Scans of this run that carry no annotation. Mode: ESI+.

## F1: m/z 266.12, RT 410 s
89.060 [20.2]
97.065 [19.7]
111.044 [16.4]
113.060 [45.2]
121.101 [36.8]
123.081 [77.9]
133.086 [19.4]
137.096 [38.2]
139.075 [34.1]
144.063 [45.3]
150.078 [19.3]
160.987 [43.1]
169.086 [34.2]
179.107 [16.8]
202.896 [16.4]
206.034 [100.0]
207.100 [40.6]
209.118 [54.1]
219.984 [53.4]
220.906 [46.0]
224.006 [16.4]
226.001 [17.3]

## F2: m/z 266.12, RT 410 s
89.060 [24.6]
109.065 [55.8]
111.044 [24.1]
113.060 [42.9]
123.081 [68.8]
137.096 [43.8]
139.076 [45.5]
144.063 [50.1]
150.078 [23.4]
160.987 [61.9]
169.087 [44.4]
179.107 [21.8]
206.034 [100.0]
209.118 [67.0]
219.984 [65.0]
220.907 [61.8]
221.117 [21.8]
221.154 [21.5]
226.002 [57.9]
247.134 [22.6]
249.112 [41.0]
249.148 [38.9]

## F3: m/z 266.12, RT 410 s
89.060 [48.9]
97.065 [43.6]
109.065 [24.9]
109.101 [23.8]
113.060 [41.7]
121.101 [25.7]
123.081 [64.5]
137.096 [39.1]
144.063 [47.0]
150.077 [23.8]
160.987 [69.8]
169.087 [24.5]
202.896 [37.8]
203.023 [25.0]
206.034 [100.0]
209.118 [59.3]
219.985 [77.7]
220.907 [79.3]
226.002 [56.9]
231.139 [42.6]
237.995 [22.9]
249.149 [24.2]

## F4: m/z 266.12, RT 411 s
95.086 [23.8]
97.065 [15.5]
109.065 [35.6]
109.101 [15.5]
113.060 [38.7]
121.101 [32.0]
123.080 [63.3]
139.076 [28.4]
144.063 [34.6]
150.078 [15.9]
160.987 [37.2]
169.086 [33.1]
179.106 [16.8]
202.895 [32.2]
203.022 [18.7]
203.144 [29.7]
206.033 [100.0]
207.137 [15.6]
209.118 [44.9]
219.984 [39.8]
220.906 [51.7]
226.002 [33.6]

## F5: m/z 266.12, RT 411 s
89.060 [50.9]
95.086 [39.9]
109.065 [41.5]
113.060 [55.3]
121.101 [44.6]
123.081 [79.3]
137.059 [20.9]
137.096 [49.4]
139.075 [51.2]
144.064 [47.2]
160.987 [41.5]
169.086 [58.3]
179.106 [22.0]
202.895 [48.6]
206.034 [100.0]
207.138 [38.1]
209.079 [40.5]
209.117 [56.5]
219.984 [45.2]
220.906 [69.2]
221.153 [24.4]
226.002 [46.4]

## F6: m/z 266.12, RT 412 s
73.028 [25.8]
89.060 [37.9]
109.065 [42.4]
111.044 [27.7]
113.060 [69.8]
121.101 [24.5]
123.080 [85.8]
137.096 [24.2]
139.076 [48.6]
144.063 [57.4]
160.987 [61.4]
163.112 [44.0]
169.086 [52.4]
179.107 [26.8]
191.107 [24.4]
202.896 [26.6]
206.034 [100.0]
209.118 [67.7]
219.984 [68.0]
220.906 [84.1]
226.002 [59.1]
249.148 [43.5]

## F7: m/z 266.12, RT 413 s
73.028 [20.1]
89.060 [46.4]
109.065 [18.7]
111.044 [18.3]
113.059 [41.6]
121.101 [21.0]
123.081 [85.8]
137.096 [41.3]
139.075 [40.2]
144.064 [41.9]
160.987 [47.7]
169.086 [36.6]
191.107 [18.7]
202.896 [20.2]
203.143 [20.0]
206.034 [100.0]
207.138 [32.5]
209.117 [43.9]
219.985 [52.4]
220.906 [72.4]
226.002 [46.5]
249.149 [37.7]

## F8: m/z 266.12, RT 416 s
109.065 [42.5]
111.044 [51.4]
113.060 [57.1]
121.101 [45.1]
123.080 [82.4]
137.096 [40.5]
144.063 [72.2]
150.077 [23.8]
160.987 [50.4]
163.112 [49.7]
169.086 [67.6]
202.896 [21.7]
203.023 [22.6]
206.034 [100.0]
207.138 [24.1]
209.117 [74.9]
219.984 [50.7]
220.906 [76.0]
221.117 [20.7]
224.006 [24.7]
226.002 [51.1]
249.149 [61.9]

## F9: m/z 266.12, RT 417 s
87.044 [25.5]
89.060 [47.5]
97.065 [23.8]
101.060 [24.8]
111.044 [50.6]
113.060 [55.7]
121.101 [44.2]
123.080 [100.0]
144.063 [41.1]
160.987 [52.6]
169.086 [67.2]
178.038 [24.4]
202.896 [43.8]
206.033 [83.9]
209.118 [66.3]
219.984 [47.6]
220.906 [97.9]
225.958 [40.7]
226.002 [64.1]
231.138 [38.4]
249.113 [24.0]
249.149 [50.7]

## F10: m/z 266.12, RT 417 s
89.060 [44.6]
97.065 [38.9]
101.060 [43.9]
109.065 [44.7]
111.045 [34.3]
113.059 [65.9]
121.101 [39.4]
123.081 [100.0]
144.063 [59.1]
160.987 [53.2]
163.112 [39.7]
169.086 [52.7]
189.128 [37.5]
191.107 [34.4]
202.896 [35.4]
206.034 [93.0]
209.117 [48.6]
219.984 [43.1]
220.906 [58.1]
221.154 [39.4]
226.002 [49.2]
249.149 [41.8]

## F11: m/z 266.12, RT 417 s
87.044 [31.0]
101.060 [37.6]
109.065 [42.0]
109.101 [28.8]
111.044 [44.1]
113.060 [40.0]
121.101 [33.6]
123.081 [100.0]
139.075 [32.0]
144.064 [34.8]
150.078 [35.0]
160.987 [33.1]
163.112 [30.5]
169.086 [46.2]
191.107 [36.7]
206.033 [71.0]
209.117 [67.6]
219.983 [31.6]
220.905 [56.3]
226.002 [40.2]
231.139 [35.0]
249.149 [41.2]

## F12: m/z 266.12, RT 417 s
87.044 [25.6]
97.065 [22.6]
101.060 [22.0]
109.065 [30.4]
111.044 [43.4]
113.060 [35.9]
121.101 [37.7]
123.080 [100.0]
137.096 [27.9]
144.063 [28.2]
160.987 [23.8]
169.086 [47.2]
189.128 [14.8]
206.033 [55.6]
207.138 [27.3]
209.117 [47.7]
219.984 [48.0]
220.906 [38.1]
221.153 [22.4]
226.002 [20.6]
231.138 [25.6]
249.149 [29.7]

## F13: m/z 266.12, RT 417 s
89.060 [18.1]
109.065 [30.9]
109.102 [29.2]
111.044 [53.5]
113.060 [45.8]
121.101 [42.9]
123.080 [100.0]
144.063 [33.1]
150.077 [19.1]
160.987 [37.3]
169.086 [65.4]
205.122 [17.9]
206.033 [78.2]
207.138 [19.4]
209.117 [63.1]
219.985 [36.5]
220.906 [70.6]
221.117 [18.4]
221.154 [17.8]
226.003 [47.6]
231.138 [31.5]
249.149 [30.9]

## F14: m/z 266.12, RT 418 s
73.028 [33.8]
87.044 [48.4]
99.044 [20.5]
101.060 [40.4]
109.065 [40.6]
111.044 [38.9]
113.060 [46.6]
121.101 [43.4]
123.080 [100.0]
139.075 [36.8]
144.063 [35.0]
160.987 [38.5]
169.086 [55.7]
202.896 [44.1]
206.033 [80.4]
207.138 [32.8]
209.117 [72.6]
219.984 [69.0]
220.905 [74.3]
226.002 [55.6]
231.139 [40.0]
249.149 [42.9]

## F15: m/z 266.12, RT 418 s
87.044 [56.9]
89.060 [42.0]
95.085 [37.5]
101.060 [52.6]
109.065 [44.8]
111.044 [36.9]
121.101 [37.4]
123.080 [100.0]
135.081 [34.1]
137.096 [40.7]
139.076 [34.3]
144.064 [35.5]
150.077 [34.6]
160.988 [44.0]
169.086 [50.4]
191.107 [46.7]
206.034 [91.4]
209.117 [84.8]
220.907 [58.8]
226.002 [52.0]
231.137 [42.5]
249.149 [44.2]

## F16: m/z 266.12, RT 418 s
87.044 [32.1]
97.065 [34.0]
109.065 [48.7]
109.101 [38.0]
111.044 [50.1]
113.060 [48.2]
121.101 [43.4]
123.081 [100.0]
137.096 [48.5]
139.075 [40.0]
144.063 [40.5]
160.987 [38.8]
163.112 [34.2]
169.086 [77.9]
191.106 [30.0]
206.033 [65.5]
207.138 [34.1]
209.117 [45.4]
219.984 [38.3]
220.905 [63.2]
226.001 [48.9]
231.138 [34.4]

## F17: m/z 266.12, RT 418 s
87.044 [49.4]
109.065 [48.5]
109.101 [33.3]
111.044 [52.4]
113.060 [52.2]
121.101 [42.5]
123.080 [100.0]
137.096 [38.5]
139.075 [34.2]
144.063 [36.1]
160.987 [45.2]
169.086 [66.8]
189.127 [32.1]
191.107 [32.7]
206.034 [63.3]
207.138 [30.7]
209.118 [66.9]
219.984 [39.8]
220.905 [56.4]
226.002 [40.2]
231.138 [42.6]
249.148 [53.3]

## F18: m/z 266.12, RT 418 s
87.044 [66.0]
89.060 [46.3]
97.065 [41.8]
101.060 [52.1]
109.065 [55.4]
111.044 [46.5]
113.060 [70.1]
121.101 [59.5]
123.081 [100.0]
137.096 [40.9]
150.078 [38.5]
160.987 [42.6]
169.086 [52.1]
191.107 [40.8]
206.034 [79.1]
209.117 [54.0]
219.984 [45.8]
220.135 [43.4]
220.906 [85.2]
226.002 [57.0]
231.139 [45.3]
249.149 [62.2]

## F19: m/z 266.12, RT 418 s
87.044 [58.5]
89.060 [36.5]
101.060 [36.9]
109.065 [59.5]
109.101 [42.9]
111.044 [46.7]
113.060 [43.0]
121.101 [47.3]
123.081 [100.0]
137.097 [40.7]
144.063 [23.0]
160.988 [60.0]
169.086 [70.5]
203.144 [43.0]
206.035 [73.2]
209.117 [53.4]
219.984 [60.1]
220.906 [59.5]
221.117 [30.7]
226.002 [53.4]
231.138 [41.1]
249.149 [52.8]

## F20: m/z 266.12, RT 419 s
87.044 [71.8]
101.060 [41.6]
109.065 [53.3]
111.044 [47.0]
113.060 [48.1]
121.101 [32.1]
123.081 [100.0]
139.075 [35.7]
144.064 [53.8]
163.112 [32.8]
169.086 [44.9]
198.007 [35.1]
202.896 [34.0]
206.034 [68.1]
209.118 [43.9]
219.984 [36.4]
220.134 [37.4]
220.906 [68.9]
221.154 [30.9]
226.003 [50.9]
231.139 [34.8]
249.150 [52.1]

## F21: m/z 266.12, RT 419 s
87.044 [41.2]
95.086 [32.1]
109.065 [37.4]
109.101 [36.2]
111.044 [29.9]
113.060 [54.1]
121.101 [44.1]
123.081 [100.0]
139.075 [41.0]
144.063 [41.1]
150.077 [37.1]
163.112 [31.1]
169.086 [48.5]
179.107 [29.7]
189.128 [30.9]
202.896 [31.9]
206.034 [64.0]
209.117 [57.5]
219.984 [41.1]
220.906 [76.2]
226.002 [46.3]
231.138 [30.9]

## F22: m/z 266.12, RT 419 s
87.044 [63.5]
89.060 [37.3]
95.086 [19.7]
97.065 [31.6]
109.065 [32.7]
109.101 [31.1]
111.044 [38.5]
113.060 [49.4]
121.101 [48.3]
123.080 [100.0]
137.096 [30.5]
139.075 [45.1]
160.987 [42.7]
169.086 [71.4]
202.896 [35.5]
206.033 [76.2]
209.118 [43.3]
219.984 [45.2]
220.134 [36.8]
220.906 [62.6]
226.002 [39.8]
249.149 [40.6]

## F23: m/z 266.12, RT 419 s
87.044 [54.9]
109.065 [45.7]
109.101 [29.8]
113.060 [48.9]
121.101 [39.3]
123.080 [100.0]
139.076 [47.0]
144.063 [36.7]
150.077 [36.1]
160.987 [31.3]
163.112 [38.1]
169.086 [70.8]
191.107 [29.8]
206.034 [82.3]
207.138 [34.8]
209.118 [57.5]
219.984 [44.1]
220.907 [62.2]
221.153 [34.8]
226.001 [51.5]
231.138 [30.7]
249.148 [52.3]

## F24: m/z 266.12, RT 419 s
87.044 [75.6]
101.060 [45.1]
109.065 [48.3]
109.101 [40.5]
111.044 [38.4]
113.060 [42.6]
121.101 [46.1]
123.080 [100.0]
137.096 [43.6]
139.075 [57.5]
144.064 [36.2]
160.987 [36.7]
161.132 [36.8]
163.112 [43.9]
169.086 [56.6]
206.033 [69.6]
209.117 [67.3]
220.134 [45.1]
220.906 [75.5]
226.003 [47.5]
231.137 [45.0]
249.149 [41.7]

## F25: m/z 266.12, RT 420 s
87.044 [64.2]
89.060 [32.9]
97.065 [38.9]
109.065 [39.5]
111.044 [40.4]
113.060 [32.3]
121.101 [45.0]
123.080 [100.0]
137.096 [30.9]
139.075 [41.5]
144.063 [33.6]
150.077 [31.6]
165.090 [33.8]
169.086 [49.7]
202.896 [35.3]
203.143 [32.9]
206.034 [74.7]
209.117 [54.9]
219.984 [54.3]
220.133 [36.8]
220.906 [75.4]
226.002 [54.9]

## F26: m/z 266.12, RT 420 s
87.044 [75.1]
89.060 [38.6]
95.085 [32.6]
109.065 [49.4]
113.060 [37.6]
121.101 [38.1]
123.080 [100.0]
137.096 [35.4]
139.075 [52.2]
144.063 [36.8]
150.077 [36.4]
169.086 [37.7]
189.128 [39.1]
202.895 [35.0]
206.033 [73.8]
207.101 [36.6]
207.138 [42.7]
209.117 [66.4]
220.133 [38.0]
220.907 [67.5]
226.002 [55.1]
249.149 [56.6]

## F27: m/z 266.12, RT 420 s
73.028 [42.7]
87.044 [83.3]
89.060 [40.0]
97.065 [42.8]
101.060 [38.5]
109.065 [45.1]
109.101 [44.1]
111.044 [39.9]
113.060 [48.4]
121.101 [43.3]
123.080 [100.0]
137.096 [38.0]
139.075 [50.3]
144.063 [40.4]
160.987 [46.6]
169.086 [43.5]
206.034 [57.8]
209.117 [70.0]
220.906 [58.2]
226.001 [53.4]
231.138 [38.1]
249.148 [48.9]

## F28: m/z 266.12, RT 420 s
87.044 [84.8]
89.060 [47.2]
95.086 [26.8]
101.060 [27.2]
109.065 [50.0]
109.101 [48.3]
111.044 [47.5]
113.060 [60.8]
121.101 [48.9]
123.080 [95.1]
137.096 [67.2]
139.075 [63.6]
150.078 [45.0]
169.086 [50.5]
206.034 [72.2]
209.118 [70.7]
219.984 [57.4]
220.134 [42.7]
220.906 [100.0]
226.002 [62.5]
231.138 [47.5]
249.148 [44.4]

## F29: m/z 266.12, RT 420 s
73.028 [33.3]
87.044 [79.3]
89.059 [33.9]
95.086 [37.2]
109.065 [43.4]
109.101 [35.3]
113.060 [51.6]
121.101 [39.4]
123.081 [100.0]
137.096 [43.4]
139.076 [60.1]
144.063 [39.9]
169.086 [44.4]
191.108 [38.1]
202.896 [42.5]
206.034 [73.9]
209.117 [50.8]
219.984 [39.8]
220.134 [33.5]
220.906 [56.2]
226.002 [39.0]
249.149 [44.7]

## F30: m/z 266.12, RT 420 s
73.028 [41.2]
87.044 [88.4]
101.060 [56.3]
109.065 [39.9]
109.101 [61.1]
111.044 [52.4]
113.060 [60.9]
121.102 [72.6]
123.080 [100.0]
139.075 [86.4]
144.063 [45.6]
160.987 [41.2]
169.086 [64.9]
202.897 [49.5]
206.033 [87.3]
209.118 [53.0]
219.983 [45.0]
220.134 [39.8]
220.906 [85.4]
226.002 [46.9]
231.139 [39.7]
249.149 [57.8]

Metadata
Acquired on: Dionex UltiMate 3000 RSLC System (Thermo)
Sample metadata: run type: standard; material: deoxyadenosine
Project: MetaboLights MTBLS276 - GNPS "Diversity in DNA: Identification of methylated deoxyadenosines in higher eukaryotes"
